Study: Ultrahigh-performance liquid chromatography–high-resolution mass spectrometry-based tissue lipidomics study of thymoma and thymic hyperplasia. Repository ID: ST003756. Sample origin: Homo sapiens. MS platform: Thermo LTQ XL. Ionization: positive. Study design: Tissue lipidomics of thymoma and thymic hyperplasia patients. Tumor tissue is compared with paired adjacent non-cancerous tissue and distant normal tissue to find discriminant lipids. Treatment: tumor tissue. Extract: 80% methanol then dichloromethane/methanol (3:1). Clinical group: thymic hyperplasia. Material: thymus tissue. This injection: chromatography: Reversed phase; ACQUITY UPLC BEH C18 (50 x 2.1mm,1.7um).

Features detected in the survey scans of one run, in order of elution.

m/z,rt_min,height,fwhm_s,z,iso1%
1165.910,6.37,6.0e3,9,-,-
429.392,6.37,5.2e3,10,-,-
783.655,6.37,5.1e3,8,-,-
898.538,6.37,4.6e3,9,-,-
851.545,6.37,4.5e3,13,-,-
146.117,6.37,4.5e3,27,-,-
540.534,6.37,4.4e3,17,-,-
782.523,6.40,2.1e4,6,1,46
782.502,6.40,1.7e4,10,1,55
782.684,6.40,1.0e4,12,-,-
782.436,6.40,9.3e3,8,-,-
782.716,6.40,9.1e3,6,-,-
424.300,6.40,6.7e3,8,-,-
782.444,6.40,6.6e3,6,-,-
384.370,6.40,6.1e3,40,-,-
793.558,6.40,5.2e3,6,2,82
231.116,6.40,5.1e3,22,-,-
783.551,6.42,3.3e4,10,-,-
783.606,6.42,2.6e4,11,-,-
384.336,6.42,1.7e4,9,-,-
198.159,6.42,1.5e4,9,-,-
808.551,6.42,9.7e3,7,-,-
385.359,6.42,5.5e3,26,-,-
809.615,6.45,4.7e3,11,-,-
141.113,6.45,4.5e3,11,-,-
742.574,6.47,1.0e4,19,1,53
218.139,6.47,7.4e3,15,-,-
782.505,6.47,7.0e3,8,-,-
427.389,6.47,5.8e3,19,-,-
830.565,6.48,9.7e3,12,1,68
268.076,6.48,4.6e3,14,-,-
117.102,6.50,4.7e3,46,-,-
703.555,6.51,1.9e4,9,1,38
384.337,6.51,1.7e4,11,-,-
790.573,6.53,3.0e4,12,1,45
338.335,6.53,6.5e3,14,-,-
115.086,6.53,6.1e3,8,-,-
808.630,6.53,5.7e3,9,-,-
161.108,6.53,4.7e3,11,-,-
820.536,6.53,4.6e3,10,-,-
